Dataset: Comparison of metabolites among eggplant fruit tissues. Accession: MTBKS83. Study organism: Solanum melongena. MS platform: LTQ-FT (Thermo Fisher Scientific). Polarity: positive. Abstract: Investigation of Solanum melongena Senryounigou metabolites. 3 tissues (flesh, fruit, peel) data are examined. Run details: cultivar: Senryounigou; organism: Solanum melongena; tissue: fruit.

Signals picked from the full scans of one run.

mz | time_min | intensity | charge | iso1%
1101.577 | 20.72 | 1.1e3 | 1 | 58
405.449 | 20.72 | 7.7e2 | - | -
380.027 | 20.72 | 7.3e2 | - | -
1118.597 | 20.76 | 7.5e2 | - | -
376.019 | 20.80 | 2.0e3 | - | -
1123.593 | 20.80 | 8.1e2 | - | -
811.396 | 20.80 | 5.9e2 | - | -
379.039 | 20.84 | 2.7e3 | - | -
224.185 | 20.88 | 8.3e2 | - | -
1300.156 | 20.88 | 7.3e2 | - | -
1348.378 | 20.93 | 1.6e3 | - | -
1299.208 | 20.93 | 1.4e3 | - | -
595.130 | 20.93 | 1.1e3 | - | -
595.182 | 20.97 | 3.2e3 | - | -
810.943 | 20.97 | 2.0e3 | - | -
376.032 | 20.97 | 1.9e3 | - | -
1300.283 | 20.97 | 1.1e3 | - | -
610.233 | 20.97 | 1.0e3 | - | -
377.025 | 20.97 | 7.5e2 | - | -
811.331 | 20.97 | 5.4e2 | - | -
609.320 | 20.97 | 5.0e2 | - | -
868.509 | 21.02 | 2.1e3 | - | -
1102.789 | 21.02 | 1.3e3 | - | -
810.394 | 21.06 | 1.6e3 | - | -
405.203 | 21.06 | 6.9e2 | - | -
378.008 | 21.06 | 5.6e2 | - | -
625.264 | 21.06 | 5.5e2 | - | -
378.016 | 21.11 | 1.7e3 | - | -
551.853 | 21.15 | 1.6e3 | - | -
1118.853 | 21.15 | 9.2e2 | - | -
266.227 | 21.15 | 5.9e2 | - | -
1146.758 | 21.23 | 9.1e2 | - | -
446.145 | 21.27 | 3.3e3 | - | -
721.199 | 21.27 | 2.8e3 | - | -
376.044 | 21.27 | 2.2e3 | - | -
1494.874 | 21.27 | 2.0e3 | - | -
1101.785 | 21.27 | 1.7e3 | - | -
1141.658 | 21.27 | 1.4e3 | - | -
249.206 | 21.27 | 1.4e3 | - | -
540.613 | 21.31 | 2.7e3 | - | -
378.025 | 21.31 | 2.7e3 | 1 | 31
551.352 | 21.31 | 2.3e3 | - | -
611.288 | 21.31 | 1.6e3 | - | -
470.202 | 21.36 | 3.0e3 | - | -
377.032 | 21.36 | 8.9e2 | - | -
1118.549 | 21.36 | 6.4e2 | - | -
266.233 | 21.44 | 1.1e3 | - | -
304.638 | 21.49 | 1.1e3 | - | -
610.311 | 21.49 | 7.7e2 | - | -
198.186 | 21.49 | 7.0e2 | - | -
626.280 | 21.53 | 1.1e3 | - | -
625.248 | 21.53 | 8.4e2 | - | -
189.015 | 21.53 | 8.4e2 | - | -
625.290 | 21.53 | 8.1e2 | - | -
1118.776 | 21.56 | 1.8e3 | - | -
378.016 | 21.60 | 2.2e3 | - | -
1118.814 | 21.64 | 2.2e3 | - | -
235.173 | 21.64 | 1.7e3 | - | -
391.286 | 21.64 | 1.6e3 | - | -
810.326 | 21.64 | 1.4e3 | - | -
1102.641 | 21.64 | 8.8e2 | - | -
380.027 | 21.64 | 7.5e2 | - | -
811.464 | 21.64 | 7.3e2 | - | -
1119.636 | 21.64 | 6.9e2 | - | -
381.036 | 21.68 | 2.0e3 | - | -
236.184 | 21.68 | 1.9e3 | - | -
1102.615 | 21.68 | 1.7e3 | - | -
377.043 | 21.68 | 1.3e3 | - | -
1139.615 | 21.68 | 1.1e3 | - | -
551.331 | 21.68 | 1.1e3 | - | -
1139.702 | 21.68 | 9.9e2 | - | -
380.043 | 21.68 | 9.9e2 | - | -
188.017 | 21.68 | 9.2e2 | - | -
540.592 | 21.68 | 9.2e2 | - | -
609.295 | 21.71 | 3.4e3 | 1 | 26
1214.422 | 21.71 | 2.6e3 | - | -
376.019 | 21.71 | 2.1e3 | - | -
810.896 | 21.71 | 1.5e3 | - | -
382.029 | 21.71 | 1.0e3 | - | -
1125.684 | 21.71 | 7.2e2 | - | -
1118.689 | 21.75 | 2.1e3 | 1 | 94
811.445 | 21.75 | 1.2e3 | - | -
1102.750 | 21.75 | 1.1e3 | - | -
1299.330 | 21.79 | 2.3e3 | - | -
810.873 | 21.79 | 2.2e3 | - | -
609.242 | 21.79 | 1.1e3 | - | -
625.262 | 21.79 | 6.3e2 | - | -
391.284 | 21.84 | 2.1e3 | - | -
1119.774 | 21.84 | 1.4e3 | - | -
1118.637 | 21.84 | 1.3e3 | - | -
1119.817 | 21.84 | 1.2e3 | - | -
198.185 | 21.84 | 9.3e2 | - | -
810.485 | 21.84 | 9.1e2 | 3 | 124
235.186 | 21.84 | 8.5e2 | - | -
376.012 | 21.84 | 6.2e2 | - | -
405.448 | 21.88 | 9.1e2 | - | -
810.441 | 21.92 | 2.2e3 | - | -
1103.623 | 21.92 | 7.4e2 | - | -
189.015 | 21.96 | 7.6e2 | - | -
811.465 | 21.96 | 5.9e2 | - | -
